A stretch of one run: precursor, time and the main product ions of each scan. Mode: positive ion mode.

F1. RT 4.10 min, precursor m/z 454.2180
112.114  100
129.056  14
135.071  18
149.027  16
172.136  45
191.126  24
298.171  22
316.181  58
374.164  15
454.224  25

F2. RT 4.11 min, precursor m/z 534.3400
287.057  100
288.062  9
302.130  2
308.175  1
354.189  1
392.210  3
434.137  1
478.196  2
499.299  2
517.321  1

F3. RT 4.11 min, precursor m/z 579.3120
99.053  19
127.050  19
135.082  15
145.061  100
167.118  13
199.074  13
249.087  15
256.092  15
363.014  12
447.256  13

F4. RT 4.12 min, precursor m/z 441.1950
104.108  39
146.057  11
149.027  11
175.116  17
179.117  18
184.074  100
191.119  15
209.115  13
258.119  11
424.203  14

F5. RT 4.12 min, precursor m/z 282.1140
83.087  35
107.089  26
119.090  34
123.120  20
124.113  22
182.065  23
200.068  35
224.196  35
224.205  78
264.233  100

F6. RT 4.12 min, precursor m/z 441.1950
104.104  29
104.114  45
125.077  10
126.097  9
138.094  10
184.075  100
203.060  8
244.215  9
423.199  10
424.216  22

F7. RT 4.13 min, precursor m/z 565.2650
178.110  8
317.070  100
318.075  20
329.860  9
376.651  10
493.330  8
521.330  63
521.357  8
522.324  10
522.347  17

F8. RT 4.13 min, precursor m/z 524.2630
114.102  36
120.090  39
130.046  54
130.052  41
362.231  100
363.245  38
375.035  37
386.220  37
489.137  36
516.158  51

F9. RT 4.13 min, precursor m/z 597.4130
227.180  16
254.079  86
267.121  19
272.092  50
337.215  36
354.245  19
418.119  16
470.379  27
579.417  17
580.407  100

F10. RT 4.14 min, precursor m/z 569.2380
146.062  73
242.118  42
247.108  40
275.107  62
293.116  98
381.143  33
393.154  35
456.175  51
484.173  100
569.241  41

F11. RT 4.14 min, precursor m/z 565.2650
104.107  11
120.080  8
317.068  100
318.072  9
465.317  10
493.339  13
506.170  10
521.330  61
522.344  20
537.239  11

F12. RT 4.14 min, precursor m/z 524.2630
130.049  18
177.100  14
234.190  12
276.102  14
314.212  13
362.232  47
362.251  19
380.256  27
392.143  14
524.259  100

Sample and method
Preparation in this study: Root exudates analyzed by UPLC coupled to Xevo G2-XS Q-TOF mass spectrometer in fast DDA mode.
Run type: pooled QC
Dataset: CoverCrop RootExudates LCMS/MS DDA
